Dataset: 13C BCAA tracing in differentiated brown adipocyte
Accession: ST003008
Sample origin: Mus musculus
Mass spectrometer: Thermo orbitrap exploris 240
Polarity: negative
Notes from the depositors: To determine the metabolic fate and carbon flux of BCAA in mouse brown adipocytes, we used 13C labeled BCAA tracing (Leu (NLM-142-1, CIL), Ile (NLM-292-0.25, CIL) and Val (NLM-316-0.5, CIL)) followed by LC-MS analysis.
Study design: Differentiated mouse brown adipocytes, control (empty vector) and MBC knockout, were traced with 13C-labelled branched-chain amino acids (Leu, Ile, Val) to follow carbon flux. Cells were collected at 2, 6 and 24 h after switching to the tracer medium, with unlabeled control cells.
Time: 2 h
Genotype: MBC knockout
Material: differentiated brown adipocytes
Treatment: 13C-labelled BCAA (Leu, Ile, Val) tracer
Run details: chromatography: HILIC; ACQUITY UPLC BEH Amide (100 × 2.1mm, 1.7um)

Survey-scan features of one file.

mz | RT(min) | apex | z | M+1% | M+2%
78.9189 | 0.89 | 9.8e4 | - | - | -
433.9912 | 0.89 | 9.4e4 | - | - | -
118.9926 | 0.89 | 8.2e4 | - | - | -
135.0350 | 0.89 | 7.9e4 | - | - | -
83.0251 | 0.89 | 7.6e4 | - | - | -
507.0787 | 0.89 | 7.6e4 | - | - | -
135.1168 | 0.89 | 7.1e4 | - | - | -
416.0218 | 0.89 | 7.0e4 | - | - | -
179.9890 | 0.91 | 6.2e5 | - | - | -
136.0821 | 0.91 | 5.1e5 | - | - | -
106.0776 | 0.91 | 3.3e5 | - | - | -
112.0040 | 0.91 | 2.9e5 | - | - | -
146.0248 | 0.91 | 1.8e5 | - | - | -
135.0454 | 0.91 | 1.4e5 | - | - | -
287.1209 | 0.91 | 1.3e5 | - | - | -
135.0915 | 0.91 | 1.2e5 | - | - | -
323.1899 | 0.91 | 8.4e4 | - | - | -
447.9680 | 0.91 | 6.4e4 | - | - | -
225.1861 | 0.92 | 2.3e5 | - | - | -
71.0139 | 0.92 | 1.6e5 | - | - | -
431.9940 | 0.92 | 1.3e5 | - | - | -
135.9211 | 0.92 | 7.5e4 | - | - | -
127.0151 | 0.92 | 6.6e4 | - | - | -
135.9451 | 0.94 | 5.7e5 | - | - | -
206.9970 | 0.94 | 3.4e5 | - | - | -
113.9914 | 0.94 | 2.7e5 | - | - | -
213.1859 | 0.94 | 2.6e5 | - | - | -
135.0837 | 0.94 | 2.3e5 | - | - | -
213.0154 | 0.94 | 9.7e4 | - | - | -
96.9601 | 0.94 | 6.8e4 | - | - | -
187.0422 | 0.94 | 6.7e4 | - | - | -
348.8686 | 0.94 | 6.4e4 | - | - | -
112.9551 | 0.95 | 7.9e5 | - | - | -
112.0041 | 0.95 | 3.7e5 | - | - | -
148.0405 | 0.95 | 3.5e5 | 1 | 16 | -
95.9523 | 0.95 | 2.4e5 | - | - | -
127.0038 | 0.95 | 2.0e5 | - | - | -
89.0429 | 0.95 | 1.5e5 | - | - | -
173.0721 | 0.95 | 1.5e5 | - | - | -
297.2437 | 0.95 | 1.3e5 | - | - | -
379.1971 | 0.95 | 1.3e5 | - | - | -
135.9709 | 0.95 | 9.3e4 | - | - | -
335.1715 | 0.95 | 6.8e4 | - | - | -
116.9286 | 0.97 | 8.0e5 | - | - | -
185.1548 | 0.97 | 4.1e5 | - | - | -
133.0692 | 0.97 | 2.7e5 | - | - | -
205.0719 | 0.97 | 2.1e5 | - | - | -
337.0068 | 0.97 | 1.4e5 | - | - | -
181.0274 | 0.97 | 1.1e5 | - | - | -
327.0321 | 0.97 | 1.1e5 | - | - | -
130.9574 | 0.97 | 8.6e4 | - | - | -
120.0205 | 0.97 | 7.8e4 | - | - | -
484.8927 | 0.97 | 6.7e4 | - | - | -
106.0411 | 0.98 | 4.4e5 | - | - | -
362.9902 | 0.98 | 2.8e5 | - | - | -
203.0564 | 0.98 | 2.0e5 | - | - | -
114.9948 | 0.98 | 1.3e5 | - | - | -
325.0351 | 0.98 | 9.2e4 | - | - | -
203.9624 | 1.00 | 4.8e5 | - | - | -
344.2187 | 1.00 | 2.4e5 | - | - | -
158.9391 | 1.00 | 2.0e5 | - | - | -
268.0973 | 1.00 | 1.5e5 | - | - | -
560.9548 | 1.00 | 1.4e5 | - | - | -
340.9961 | 1.00 | 1.3e5 | - | - | -
558.9577 | 1.00 | 1.3e5 | - | - | -
135.0567 | 1.00 | 8.2e4 | - | - | -
429.0194 | 1.00 | 7.9e4 | - | - | -
135.0976 | 1.00 | 7.6e4 | - | - | -
135.0960 | 1.00 | 7.3e4 | - | - | -
351.0103 | 1.01 | 1.9e5 | - | - | -
204.9244 | 1.01 | 1.5e5 | - | - | -
249.0982 | 1.01 | 1.1e5 | - | - | -
239.0232 | 1.01 | 1.1e5 | - | - | -
352.9574 | 1.01 | 9.2e4 | - | - | -
342.9933 | 1.01 | 8.6e4 | - | - | -
349.8583 | 1.01 | 8.3e4 | - | - | -
562.9520 | 1.01 | 7.2e4 | - | - | -
182.9887 | 1.03 | 2.6e5 | - | - | -
179.0382 | 1.03 | 1.9e5 | - | - | -
292.0151 | 1.03 | 1.3e5 | - | - | -
346.0129 | 1.03 | 1.3e5 | - | - | -
348.0099 | 1.03 | 1.0e5 | - | - | -
202.0593 | 1.03 | 1.0e5 | - | - | -
195.0080 | 1.03 | 9.3e4 | - | - | -
188.9342 | 1.03 | 7.7e4 | - | - | -
121.0314 | 1.03 | 7.2e4 | - | - | -
203.0744 | 1.04 | 6.4e5 | - | - | -
334.9023 | 1.04 | 4.5e5 | - | - | -
332.9053 | 1.04 | 3.5e5 | - | - | -
126.9360 | 1.04 | 2.4e5 | - | - | -
355.0102 | 1.04 | 2.2e5 | - | - | -
364.9876 | 1.04 | 2.0e5 | - | - | -
336.8995 | 1.04 | 1.6e5 | - | - | -
101.0608 | 1.04 | 8.7e4 | - | - | -
88.0040 | 1.05 | 5.4e5 | - | - | -
483.9711 | 1.05 | 2.3e5 | - | - | -
357.0071 | 1.05 | 1.5e5 | - | - | -
481.9739 | 1.05 | 1.3e5 | - | - | -
204.9539 | 1.05 | 1.1e5 | - | - | -
628.8075 | 1.05 | 1.1e5 | - | - | -
394.9230 | 1.05 | 1.1e5 | - | - | -
202.0502 | 1.05 | 1.1e5 | - | - | -
187.0424 | 1.05 | 1.0e5 | - | - | -
132.0304 | 1.05 | 9.5e4 | - | - | -
289.9031 | 1.07 | 5.1e5 | - | - | -
188.9428 | 1.07 | 3.6e5 | - | - | -
257.1759 | 1.07 | 1.6e5 | - | - | -
121.0885 | 1.07 | 1.1e5 | - | - | -
202.9641 | 1.07 | 8.9e4 | - | - | -
249.9106 | 1.07 | 8.1e4 | - | - | -
119.9939 | 1.07 | 6.9e4 | - | - | -
403.8926 | 1.08 | 7.0e5 | 1 | 14 | -
487.8671 | 1.08 | 2.5e5 | - | - | -
321.9893 | 1.08 | 1.3e5 | - | - | -
424.0749 | 1.08 | 1.3e5 | - | - | -
360.9035 | 1.08 | 1.1e5 | - | - | -
425.9288 | 1.08 | 1.1e5 | - | - | -
305.8764 | 1.08 | 8.1e4 | - | - | -
420.8604 | 1.10 | 3.6e5 | 1 | 23 | 28
112.0041 | 1.10 | 2.3e5 | - | - | -
288.9337 | 1.10 | 1.5e5 | - | - | -
458.8513 | 1.10 | 1.3e5 | - | - | -
407.8865 | 1.10 | 1.1e5 | - | - | -
311.9503 | 1.10 | 1.0e5 | - | - | -
95.0251 | 1.10 | 9.8e4 | - | - | -
296.0002 | 1.10 | 8.9e4 | - | - | -
291.0407 | 1.10 | 8.0e4 | - | - | -
336.9132 | 1.10 | 7.3e4 | - | - | -
216.9848 | 1.11 | 4.8e5 | - | - | -
353.0485 | 1.11 | 4.0e5 | 1 | 31 | -
222.9126 | 1.11 | 3.3e5 | - | - | -
264.8814 | 1.11 | 2.2e5 | - | - | -
612.8334 | 1.11 | 1.7e5 | - | - | -
201.0071 | 1.11 | 1.2e5 | - | - | -
180.9200 | 1.11 | 1.1e5 | - | - | -
72.0092 | 1.11 | 8.2e4 | - | - | -
390.8535 | 1.11 | 8.0e4 | - | - | -
180.0665 | 1.11 | 7.8e4 | - | - | -
291.9776 | 1.11 | 7.1e4 | - | - | -
416.8662 | 1.13 | 5.9e5 | - | - | -
190.9412 | 1.13 | 4.7e5 | - | - | -
384.9013 | 1.13 | 4.3e5 | - | - | -
383.9076 | 1.13 | 2.5e5 | - | - | -
262.8842 | 1.13 | 2.5e5 | - | - | -
274.9327 | 1.13 | 2.2e5 | - | - | -
178.9230 | 1.13 | 1.7e5 | - | - | -
344.9754 | 1.13 | 1.4e5 | - | - | -
186.0774 | 1.13 | 1.4e5 | - | - | -
226.9067 | 1.13 | 1.4e5 | - | - | -
358.9065 | 1.13 | 1.4e5 | - | - | -
630.8048 | 1.13 | 1.3e5 | - | - | -
323.9865 | 1.13 | 9.7e4 | - | - | -
201.0176 | 1.13 | 8.7e4 | - | - | -
305.9946 | 1.13 | 7.1e4 | - | - | -
294.9782 | 1.13 | 6.8e4 | - | - | -
418.8633 | 1.14 | 7.8e5 | 1 | 31 | -
326.9867 | 1.14 | 4.8e5 | - | - | -
277.9235 | 1.14 | 3.3e5 | - | - | -
614.8306 | 1.14 | 3.2e5 | 1 | 28 | 64
224.9096 | 1.14 | 3.0e5 | - | - | -
462.8452 | 1.14 | 1.4e5 | - | - | -
632.8018 | 1.14 | 1.2e5 | - | - | -
476.8223 | 1.14 | 7.8e4 | - | - | -
84.0091 | 1.14 | 7.5e4 | - | - | -
202.0921 | 1.16 | 2.4e5 | - | - | -
460.8482 | 1.16 | 2.2e5 | - | - | -
325.0070 | 1.16 | 1.6e5 | - | - | -
175.0612 | 1.16 | 1.6e5 | - | - | -
519.2970 | 1.16 | 1.4e5 | - | - | -
333.8853 | 1.16 | 1.3e5 | - | - | -
618.8247 | 1.16 | 1.3e5 | - | - | -
135.0452 | 1.16 | 1.1e5 | - | - | -
213.0347 | 1.16 | 1.1e5 | - | - | -
154.0371 | 1.16 | 1.0e5 | - | - | -
336.9890 | 1.16 | 9.6e4 | - | - | -
351.0041 | 1.16 | 8.6e4 | - | - | -
330.9807 | 1.16 | 7.8e4 | - | - | -
376.8775 | 1.16 | 7.5e4 | - | - | -
203.0864 | 1.17 | 6.5e5 | - | - | -
203.0859 | 1.17 | 6.4e5 | - | - | -
250.9043 | 1.17 | 3.7e5 | - | - | -
202.0950 | 1.17 | 2.7e5 | - | - | -
85.0295 | 1.17 | 2.5e5 | - | - | -
121.9441 | 1.17 | 2.0e5 | - | - | -
112.0041 | 1.17 | 1.8e5 | - | - | -
287.9946 | 1.17 | 1.8e5 | - | - | -
485.8701 | 1.17 | 1.8e5 | - | - | -
323.0098 | 1.17 | 1.7e5 | - | - | -
202.0630 | 1.17 | 1.6e5 | - | - | -
202.0545 | 1.17 | 1.6e5 | - | - | -
202.1019 | 1.17 | 1.6e5 | - | - | -
133.0507 | 1.17 | 1.2e5 | - | - | -
382.0101 | 1.17 | 1.0e5 | - | - | -
328.9837 | 1.18 | 4.6e5 | - | - | -
211.0383 | 1.18 | 4.2e5 | - | - | -
201.0707 | 1.18 | 2.1e5 | - | - | -
369.0140 | 1.18 | 1.6e5 | - | - | -
141.9146 | 1.18 | 1.4e5 | - | - | -
202.9770 | 1.18 | 1.3e5 | - | - | -
202.0374 | 1.18 | 1.2e5 | - | - | -
489.0905 | 1.18 | 8.6e4 | - | - | -
163.0400 | 1.20 | 3.5e5 | - | - | -
292.8576 | 1.20 | 3.2e5 | - | - | -
182.8253 | 1.20 | 2.7e5 | - | - | -
290.8598 | 1.20 | 1.8e5 | - | - | -
180.8272 | 1.20 | 1.8e5 | - | - | -
248.8742 | 1.20 | 1.7e5 | - | - | -
143.9126 | 1.20 | 1.5e5 | - | - | -
180.8420 | 1.20 | 1.5e5 | - | - | -
250.8723 | 1.20 | 1.5e5 | - | - | -
335.8499 | 1.20 | 1.0e5 | - | - | -
308.8315 | 1.20 | 9.3e4 | - | - | -
185.0126 | 1.20 | 8.6e4 | - | - | -
109.9421 | 1.20 | 7.4e4 | - | - | -
203.0742 | 1.21 | 6.7e5 | - | - | -
101.0244 | 1.21 | 4.5e5 | - | - | -
269.0799 | 1.21 | 2.0e5 | - | - | -
293.1245 | 1.21 | 2.0e5 | - | - | -
425.0588 | 1.21 | 1.7e5 | - | - | -
178.8442 | 1.21 | 1.6e5 | - | - | -
201.9064 | 1.21 | 1.5e5 | - | - | -
179.8706 | 1.21 | 1.2e5 | - | - | -
181.8683 | 1.21 | 1.2e5 | - | - | -
375.0996 | 1.21 | 1.2e5 | - | - | -
635.2759 | 1.21 | 8.9e4 | - | - | -
483.1349 | 1.23 | 2.9e5 | 1 | 41 | 69
423.0618 | 1.23 | 2.8e5 | - | - | -
179.0381 | 1.23 | 1.8e5 | - | - | -
80.9175 | 1.23 | 1.5e5 | - | - | -
253.0402 | 1.23 | 1.4e5 | - | - | -
508.3130 | 1.23 | 1.4e5 | - | - | -
241.0731 | 1.23 | 1.3e5 | - | - | -
202.1116 | 1.23 | 1.2e5 | - | - | -
325.0351 | 1.23 | 8.1e4 | - | - | -
190.9576 | 1.24 | 3.5e5 | - | - | -
296.0990 | 1.24 | 2.7e5 | - | - | -
129.0922 | 1.24 | 2.7e5 | - | - | -
225.9269 | 1.24 | 2.3e5 | - | - | -
422.0778 | 1.24 | 2.1e5 | - | - | -
357.1745 | 1.24 | 2.1e5 | - | - | -
306.1561 | 1.24 | 2.0e5 | - | - | -
123.9791 | 1.24 | 1.7e5 | - | - | -
278.0568 | 1.24 | 1.6e5 | - | - | -
202.1055 | 1.24 | 1.4e5 | - | - | -
489.8643 | 1.24 | 1.1e5 | - | - | -
135.0917 | 1.24 | 8.9e4 | - | - | -
171.1390 | 1.24 | 7.4e4 | - | - | -
92.9280 | 1.26 | 1.1e5 | - | - | -
130.9574 | 1.26 | 9.2e4 | - | - | -
218.9624 | 1.26 | 8.3e4 | - | - | -
416.0220 | 1.26 | 6.8e4 | - | - | -
156.0052 | 1.26 | 6.4e4 | - | - | -
229.1446 | 1.27 | 2.8e5 | - | - | -
134.0464 | 1.27 | 1.5e5 | - | - | -
331.1499 | 1.27 | 1.1e5 | - | - | -
236.1054 | 1.27 | 1.1e5 | - | - | -
185.1184 | 1.27 | 8.3e4 | - | - | -
157.0507 | 1.27 | 7.9e4 | - | - | -
135.0582 | 1.27 | 7.0e4 | - | - | -
124.9801 | 1.27 | 6.4e4 | - | - | -
356.1712 | 1.29 | 8.6e5 | - | - | -
329.1529 | 1.29 | 2.3e5 | - | - | -
293.9946 | 1.29 | 1.6e5 | - | - | -
193.0721 | 1.29 | 1.1e5 | - | - | -
340.9961 | 1.29 | 9.1e4 | - | - | -
89.0244 | 1.30 | 8.1e5 | - | - | -
202.0879 | 1.30 | 5.6e5 | - | - | -
292.1408 | 1.30 | 3.0e5 | - | - | -
321.0053 | 1.30 | 1.9e5 | - | - | -
92.9280 | 1.30 | 1.1e5 | - | - | -
346.0129 | 1.30 | 1.0e5 | - | - | -
454.1932 | 1.30 | 8.4e4 | - | - | -
342.9930 | 1.30 | 7.2e4 | - | - | -
199.1338 | 1.30 | 6.4e4 | - | - | -
202.0604 | 1.32 | 3.8e5 | - | - | -
193.0343 | 1.32 | 3.1e5 | - | - | -
252.1010 | 1.32 | 2.4e5 | - | - | -
362.9902 | 1.32 | 2.3e5 | - | - | -
164.0565 | 1.32 | 2.2e5 | - | - | -
101.0357 | 1.32 | 2.1e5 | - | - | -
282.0833 | 1.32 | 1.7e5 | - | - | -
121.0632 | 1.32 | 1.5e5 | - | - | -
255.0644 | 1.32 | 1.2e5 | - | - | -
209.0087 | 1.32 | 8.7e4 | - | - | -
558.9575 | 1.32 | 8.3e4 | - | - | -
273.1108 | 1.32 | 8.3e4 | - | - | -
245.8949 | 1.32 | 8.1e4 | - | - | -
409.0461 | 1.32 | 7.9e4 | - | - | -
287.1209 | 1.32 | 7.8e4 | - | - | -
349.8580 | 1.32 | 6.8e4 | - | - | -
350.0167 | 1.32 | 6.7e4 | - | - | -
164.0023 | 1.33 | 5.1e5 | - | - | -
295.1149 | 1.33 | 4.8e5 | 1 | 15 | -
278.1220 | 1.33 | 2.9e5 | - | - | -
268.0959 | 1.33 | 2.1e5 | - | - | -
201.0347 | 1.33 | 2.0e5 | - | - | -
368.2021 | 1.33 | 1.4e5 | - | - | -
113.9914 | 1.33 | 1.4e5 | - | - | -
323.0025 | 1.33 | 1.2e5 | - | - | -
270.0930 | 1.33 | 1.2e5 | - | - | -
254.0980 | 1.33 | 1.0e5 | - | - | -
195.0316 | 1.33 | 9.8e4 | - | - | -
295.9913 | 1.33 | 9.2e4 | - | - | -
267.1295 | 1.33 | 9.1e4 | - | - | -
91.0401 | 1.33 | 8.1e4 | - | - | -
314.9281 | 1.33 | 7.6e4 | - | - | -
120.0505 | 1.33 | 7.3e4 | - | - | -
411.0431 | 1.33 | 6.1e4 | - | - | -
135.0795 | 1.35 | 8.9e5 | - | - | -
220.0535 | 1.35 | 8.5e5 | - | - | -
293.1411 | 1.35 | 6.7e5 | - | - | -
135.0805 | 1.35 | 4.5e5 | - | - | -
106.0776 | 1.35 | 3.2e5 | - | - | -
290.9690 | 1.35 | 1.3e5 | - | - | -
309.1152 | 1.35 | 1.1e5 | - | - | -
279.1087 | 1.35 | 1.1e5 | - | - | -
206.0205 | 1.35 | 8.5e4 | - | - | -
354.0519 | 1.35 | 7.8e4 | - | - | -
214.0334 | 1.35 | 7.0e4 | - | - | -
287.0735 | 1.35 | 6.4e4 | - | - | -
119.9471 | 1.36 | 5.4e5 | - | - | -
135.0827 | 1.36 | 2.3e5 | - | - | -
231.0638 | 1.36 | 1.7e5 | - | - | -
236.0275 | 1.36 | 1.4e5 | - | - | -
210.9501 | 1.36 | 1.3e5 | - | - | -
356.0201 | 1.36 | 1.2e5 | - | - | -
112.0518 | 1.36 | 8.2e4 | - | - | -
127.0037 | 1.36 | 7.5e4 | - | - | -
283.1133 | 1.36 | 6.7e4 | - | - | -
299.0821 | 1.36 | 6.6e4 | - | - | -
136.9911 | 1.36 | 6.4e4 | - | - | -
199.0379 | 1.37 | 8.8e5 | 1 | 10 | 38
299.1446 | 1.37 | 2.7e5 | - | - | -
274.0757 | 1.37 | 1.2e5 | - | - | -
223.0205 | 1.37 | 1.0e5 | - | - | -
159.0664 | 1.37 | 1.0e5 | - | - | -
416.9049 | 1.37 | 9.7e4 | - | - | -
287.9451 | 1.37 | 9.3e4 | - | - | -
254.9612 | 1.37 | 9.2e4 | - | - | -
361.2437 | 1.37 | 9.1e4 | - | - | -
118.0148 | 1.37 | 9.0e4 | - | - | -
219.0875 | 1.37 | 8.4e4 | - | - | -
216.0754 | 1.37 | 7.9e4 | - | - | -
183.0663 | 1.37 | 7.3e4 | - | - | -
222.9531 | 1.37 | 7.3e4 | - | - | -
154.9475 | 1.37 | 6.4e4 | - | - | -
158.9774 | 1.39 | 4.9e5 | - | - | -
172.9579 | 1.39 | 3.3e5 | - | - | -
297.1289 | 1.39 | 2.5e5 | - | - | -
179.0381 | 1.39 | 2.3e5 | - | - | -
233.0530 | 1.39 | 1.6e5 | - | - | -
202.0952 | 1.39 | 1.5e5 | - | - | -
232.9248 | 1.39 | 1.4e5 | - | - | -
145.0507 | 1.39 | 1.4e5 | - | - | -
396.1719 | 1.39 | 1.0e5 | - | - | -
338.9854 | 1.39 | 1.0e5 | - | - | -
324.0882 | 1.39 | 1.0e5 | - | - | -
180.0302 | 1.39 | 9.2e4 | - | - | -
170.0842 | 1.39 | 7.2e4 | - | - | -
228.0283 | 1.39 | 7.1e4 | - | - | -
282.9950 | 1.39 | 7.1e4 | - | - | -
367.0353 | 1.39 | 6.9e4 | - | - | -
184.9384 | 1.39 | 6.5e4 | - | - | -
296.0657 | 1.40 | 8.3e5 | 1 | 10 | 30
197.0223 | 1.40 | 5.9e5 | - | - | -
206.9614 | 1.40 | 4.7e5 | - | - | -
140.9864 | 1.40 | 3.8e5 | - | - | -
224.0413 | 1.40 | 3.7e5 | - | - | -
124.9716 | 1.40 | 3.2e5 | - | - | -
120.0542 | 1.40 | 3.0e5 | - | - | -
199.0192 | 1.40 | 2.4e5 | - | - | -
244.8974 | 1.40 | 1.5e5 | - | - | -
354.9984 | 1.40 | 1.2e5 | - | - | -
336.9892 | 1.40 | 1.1e5 | - | - | -
135.9210 | 1.40 | 8.7e4 | - | - | -
134.0474 | 1.40 | 6.9e4 | - | - | -
161.0456 | 1.42 | 8.1e5 | 1 | 10 | -
205.9677 | 1.42 | 2.8e5 | - | - | -
163.0071 | 1.42 | 2.6e5 | - | - | -
251.1138 | 1.42 | 1.9e5 | - | - | -
352.0074 | 1.42 | 1.4e5 | - | - | -
279.1450 | 1.42 | 1.2e5 | - | - | -
284.1254 | 1.42 | 1.2e5 | - | - | -
360.1297 | 1.42 | 1.0e5 | - | - | -
235.9739 | 1.42 | 8.5e4 | - | - | -
284.9705 | 1.42 | 6.5e4 | - | - | -
305.8765 | 1.42 | 6.5e4 | - | - | -
236.0414 | 1.42 | 6.2e4 | - | - | -
221.0667 | 1.43 | 6.8e5 | 1 | 13 | -
203.9707 | 1.43 | 3.8e5 | - | - | -
160.9744 | 1.43 | 2.9e5 | - | - | -
357.1552 | 1.43 | 2.9e5 | 1 | 22 | -
120.0542 | 1.43 | 2.8e5 | - | - | -
233.0667 | 1.43 | 1.3e5 | - | - | -
178.0157 | 1.43 | 9.8e4 | - | - | -
357.0138 | 1.43 | 8.8e4 | - | - | -
337.0240 | 1.43 | 7.9e4 | - | - | -
320.1102 | 1.45 | 8.3e5 | 1 | 13 | -
323.0848 | 1.45 | 7.0e5 | - | - | -
163.0612 | 1.45 | 5.8e5 | - | - | -
